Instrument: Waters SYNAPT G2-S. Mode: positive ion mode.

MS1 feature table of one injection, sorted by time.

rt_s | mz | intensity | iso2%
171 | 181.065 | 4.1e2 | -
172 | 266.138 | 2.4e3 | -
172 | 463.085 | 2.1e3 | -
172 | 371.206 | 1.7e3 | -
172 | 267.157 | 1.4e3 | -
172 | 236.092 | 9.2e2 | -
172 | 199.076 | 6.6e2 | -
172 | 209.154 | 5.1e2 | -
173 | 349.137 | 6.8e3 | -
173 | 149.060 | 6.4e3 | -
173 | 473.105 | 3.9e3 | -
173 | 277.118 | 3.8e3 | -
173 | 315.086 | 3.6e3 | -
173 | 121.065 | 3.3e3 | -
173 | 331.127 | 3.3e3 | -
173 | 268.154 | 3.2e3 | -
173 | 250.144 | 2.6e3 | -
173 | 191.118 | 2.4e3 | -
173 | 192.102 | 2.3e3 | -
173 | 181.050 | 2.2e3 | -
173 | 151.112 | 2.1e3 | -
173 | 193.122 | 1.9e3 | -
173 | 175.112 | 1.5e3 | -
173 | 311.149 | 1.4e3 | -
173 | 365.110 | 1.4e3 | -
173 | 295.188 | 1.2e3 | -
173 | 249.148 | 1.2e3 | -
173 | 290.137 | 1.1e3 | -
173 | 231.138 | 6.6e2 | -
173 | 265.142 | 5.3e2 | -
173 | 351.141 | 3.8e2 | -
174 | 257.081 | 2.9e3 | -
174 | 197.117 | 1.6e3 | -
174 | 223.094 | 8.0e2 | -
174 | 413.176 | 7.3e2 | -
174 | 277.145 | 6.4e2 | -
174 | 237.112 | 4.3e2 | -
175 | 121.101 | 8.0e3 | -
175 | 195.175 | 7.7e3 | -
175 | 427.169 | 7.5e3 | -
175 | 213.185 | 6.6e3 | -
175 | 389.217 | 4.2e3 | -
175 | 107.085 | 3.8e3 | -
175 | 447.091 | 3.6e3 | -
175 | 240.159 | 2.7e3 | -
175 | 135.117 | 2.4e3 | -
175 | 235.167 | 2.3e3 | -
175 | 395.225 | 1.6e3 | -
175 | 185.117 | 1.5e3 | -
175 | 149.132 | 1.4e3 | -
175 | 214.086 | 1.4e3 | -
175 | 442.129 | 1.2e3 | -
175 | 761.177 | 1.2e3 | -
175 | 443.135 | 1.1e3 | -
175 | 473.168 | 9.2e2 | -
175 | 353.196 | 8.5e2 | -
175 | 137.133 | 7.5e2 | -
175 | 309.168 | 7.2e2 | -
175 | 191.071 | 6.6e2 | -
175 | 429.172 | 6.1e2 | -
175 | 259.096 | 5.5e2 | -
175 | 339.176 | 5.0e2 | -
176 | 387.162 | 6.2e3 | -
176 | 203.128 | 2.5e3 | -
176 | 253.142 | 1.8e3 | -
176 | 403.133 | 1.4e3 | -
176 | 157.123 | 1.3e3 | -
176 | 337.038 | 1.2e3 | -
176 | 150.091 | 1.1e3 | -
176 | 317.102 | 9.8e2 | -
176 | 382.207 | 8.8e2 | -
176 | 227.071 | 8.7e2 | -
176 | 320.152 | 8.0e2 | -
176 | 389.140 | 7.1e2 | -
176 | 225.149 | 5.8e2 | -
176 | 247.132 | 4.2e2 | -
177 | 226.144 | 4.8e3 | -
177 | 471.089 | 3.9e3 | -
177 | 449.106 | 2.4e3 | -
177 | 145.030 | 4.9e2 | -
177 | 151.039 | 4.6e2 | -
178 | 363.215 | 8.0e2 | -
178 | 225.125 | 5.0e2 | -
178 | 130.008 | 4.5e2 | -
180 | 130.050 | 7.8e3 | -
180 | 285.076 | 7.4e3 | -
180 | 346.223 | 5.4e3 | -
180 | 151.075 | 5.4e3 | -
180 | 308.152 | 4.5e3 | -
180 | 167.107 | 3.4e3 | -
180 | 330.135 | 2.7e3 | -
180 | 140.107 | 2.7e3 | -
180 | 248.131 | 1.6e3 | -
180 | 413.202 | 1.4e3 | -
180 | 208.095 | 1.3e3 | -
180 | 251.139 | 1.3e3 | -
180 | 161.098 | 1.2e3 | -
180 | 207.100 | 1.1e3 | -
180 | 394.197 | 9.8e2 | -
180 | 119.049 | 7.9e2 | -
180 | 463.088 | 7.8e2 | -
180 | 311.147 | 7.3e2 | -
180 | 239.127 | 7.3e2 | -
180 | 307.058 | 6.7e2 | -
180 | 163.075 | 5.7e2 | -
180 | 441.209 | 5.7e2 | -
180 | 160.076 | 4.9e2 | -
180 | 147.081 | 4.8e2 | -
180 | 343.171 | 4.8e2 | -
180 | 299.105 | 4.2e2 | -
181 | 149.096 | 2.6e3 | -
181 | 348.152 | 2.2e3 | -
181 | 241.144 | 2.2e3 | -
181 | 191.143 | 1.7e3 | -
181 | 269.173 | 1.6e3 | -
181 | 111.081 | 1.5e3 | -
181 | 295.152 | 1.5e3 | -
181 | 401.141 | 1.3e3 | -
181 | 163.112 | 1.2e3 | -
181 | 407.167 | 1.1e3 | -
181 | 297.167 | 8.1e2 | -
181 | 116.976 | 6.6e2 | -
181 | 395.168 | 6.6e2 | -
181 | 195.136 | 6.4e2 | -
181 | 225.110 | 6.3e2 | -
181 | 221.117 | 5.7e2 | -
181 | 357.003 | 5.0e2 | -
181 | 189.091 | 4.8e2 | -
181 | 165.091 | 4.4e2 | -
182 | 264.121 | 5.6e3 | -
182 | 612.227 | 4.2e3 | -
182 | 125.096 | 3.1e3 | -
182 | 139.112 | 1.7e3 | -
182 | 265.107 | 1.0e3 | -
182 | 205.086 | 8.7e2 | -
182 | 102.013 | 7.5e2 | -
182 | 181.123 | 6.1e2 | -
182 | 280.095 | 5.0e2 | -
182 | 374.254 | 4.8e2 | -
183 | 271.060 | 6.6e3 | -
183 | 385.185 | 4.6e2 | -
184 | 308.104 | 4.3e3 | -
184 | 251.162 | 3.0e3 | -
184 | 479.166 | 2.7e3 | -
184 | 237.149 | 2.5e3 | -
184 | 293.149 | 8.6e2 | -
184 | 267.133 | 5.4e2 | -
185 | 457.089 | 7.6e3 | -
185 | 419.134 | 7.0e3 | -
185 | 123.044 | 5.5e3 | -
185 | 107.049 | 3.5e3 | -
185 | 267.102 | 2.7e3 | -
185 | 309.111 | 2.6e3 | -
185 | 133.065 | 2.6e3 | -
185 | 365.101 | 1.8e3 | -
185 | 194.067 | 4.6e2 | -
185 | 211.170 | 4.2e2 | -
186 | 669.140 | 5.6e3 | -
186 | 212.089 | 5.1e3 | -
186 | 464.066 | 4.6e3 | -
186 | 465.073 | 4.6e3 | -
186 | 347.134 | 3.1e3 | -
186 | 149.060 | 2.5e3 | -
186 | 455.119 | 2.0e3 | -
186 | 175.148 | 1.2e3 | -
186 | 321.168 | 8.8e2 | -
186 | 245.154 | 8.2e2 | -
186 | 193.159 | 7.5e2 | -
186 | 351.017 | 5.5e2 | -
187 | 413.215 | 1.8e3 | -
187 | 244.029 | 1.6e3 | -
187 | 346.168 | 1.1e3 | -
187 | 276.044 | 7.3e2 | -
187 | 203.070 | 7.3e2 | -
188 | 181.086 | 3.7e3 | -
188 | 313.162 | 2.2e3 | -
188 | 471.088 | 1.2e3 | -
188 | 346.171 | 7.5e2 | -
188 | 330.227 | 6.6e2 | -
188 | 221.154 | 6.3e2 | -
188 | 177.056 | 4.3e2 | -
189 | 237.123 | 7.7e3 | -
189 | 279.134 | 4.4e3 | -
189 | 150.092 | 1.3e3 | -
189 | 302.196 | 7.6e2 | -
190 | 204.102 | 2.4e3 | -
190 | 276.126 | 1.5e3 | -
190 | 225.148 | 1.3e3 | -
190 | 277.143 | 4.2e2 | -
191 | 226.144 | 7.2e3 | -
191 | 255.102 | 5.3e3 | -
191 | 339.122 | 5.1e3 | -
191 | 147.044 | 5.0e3 | -
191 | 859.242 | 4.9e3 | -
191 | 401.122 | 3.6e3 | -
191 | 263.055 | 3.1e3 | -
191 | 347.091 | 3.0e3 | -
191 | 165.055 | 2.3e3 | -
191 | 189.054 | 2.2e3 | -
191 | 438.107 | 1.6e3 | -
